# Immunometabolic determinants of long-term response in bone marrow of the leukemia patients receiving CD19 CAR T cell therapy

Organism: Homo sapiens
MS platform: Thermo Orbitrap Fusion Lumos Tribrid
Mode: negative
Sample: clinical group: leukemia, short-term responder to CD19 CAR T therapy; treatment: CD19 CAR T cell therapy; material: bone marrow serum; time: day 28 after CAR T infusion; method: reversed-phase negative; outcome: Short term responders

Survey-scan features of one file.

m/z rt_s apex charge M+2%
292.066 122 2.4e5 - -
202.965 122 2.0e5 - -
326.972 124 2.0e5 - -
289.982 124 1.1e6 1 12
412.061 124 5.6e5 1 -
258.026 124 5.2e5 1 -
276.017 124 4.5e5 1 22
273.997 124 4.1e5 - -
369.115 124 3.4e5 1 -
275.010 124 2.7e5 - -
357.970 124 2.7e5 1 14
216.034 125 9.2e5 1 6
256.031 125 5.0e5 - -
238.020 125 4.1e5 - -
282.030 125 3.3e5 - -
352.013 125 3.1e5 1 -
334.008 125 3.0e5 1 13
283.029 125 3.0e5 - -
130.087 125 3.0e5 - -
360.099 125 2.7e5 - -
123.946 125 2.0e5 - -
406.105 125 2.0e5 - -
162.894 127 2.2e5 - -
115.921 127 4.2e5 - -
100.934 127 2.6e5 - -
144.923 127 2.2e5 - -
255.822 128 6.8e5 - -
259.816 128 2.3e5 - -
257.819 128 6.7e5 - -
219.846 128 5.2e5 - -
217.866 128 5.1e5 - -
221.843 128 3.6e5 - -
265.851 128 2.1e5 - -
195.811 130 1.2e6 - -
205.840 130 1.1e6 - -
207.837 130 1.1e6 1 32
215.869 130 7.4e5 - -
199.805 130 6.8e5 - -
222.992 134 4.9e5 1 -
227.895 134 2.0e5 - -
227.905 136 5.7e5 - -
210.973 136 5.3e5 - -
247.963 136 4.6e5 - -
229.902 136 3.6e5 - -
171.028 136 2.5e5 - -
352.854 140 2.1e5 - -
225.897 141 6.0e5 - -
181.037 143 4.6e5 1 -
188.002 143 3.4e5 - -
229.874 145 2.4e5 - -
144.067 152 2.8e5 - -
219.078 153 2.2e5 1 -
182.046 154 1.1e6 1 -
467.074 154 2.5e5 1 -
227.905 156 3.8e5 - -
232.998 156 3.3e5 1 -
160.999 156 2.8e5 - -
229.902 156 2.4e5 - -
288.950 156 1.9e5 - -
171.028 157 9.7e5 1 -
103.040 157 6.3e5 1 -
284.973 157 5.2e5 1 13
297.010 157 4.9e5 1 9
247.963 157 4.8e5 - -
229.069 157 4.6e5 1 -
271.999 157 4.4e5 1 -
259.999 157 4.3e5 - -
121.044 157 3.5e5 - -
185.963 157 3.4e5 - -
202.965 157 2.3e5 - -
258.974 157 2.5e5 - -
180.053 160 2.1e5 - -
217.866 165 3.8e5 - -
215.869 167 6.3e5 - -
197.808 168 8.8e5 1 45
205.840 168 7.9e5 - -
207.837 168 7.6e5 - -
195.811 168 7.1e5 - -
190.905 168 2.5e5 - -
209.834 168 2.4e5 - -
114.952 168 8.4e5 - -
207.931 168 8.1e5 - -
239.903 168 4.8e5 - -
315.864 168 4.3e5 - -
173.037 176 7.4e5 1 -
129.011 176 3.9e5 - -
357.069 183 3.2e5 1 -
201.088 184 3.3e5 1 -
129.019 186 4.1e5 1 -
131.035 196 3.0e5 1 -
121.044 200 3.1e5 - -
142.947 207 4.8e5 - -
334.912 209 2.4e5 - -
121.044 210 2.8e5 - -
416.179 216 5.3e5 1 -
456.003 220 3.2e5 - -
538.998 220 2.8e5 - -
793.088 220 2.6e5 1 -
511.998 220 2.5e5 - -
484.004 220 2.2e5 1 52
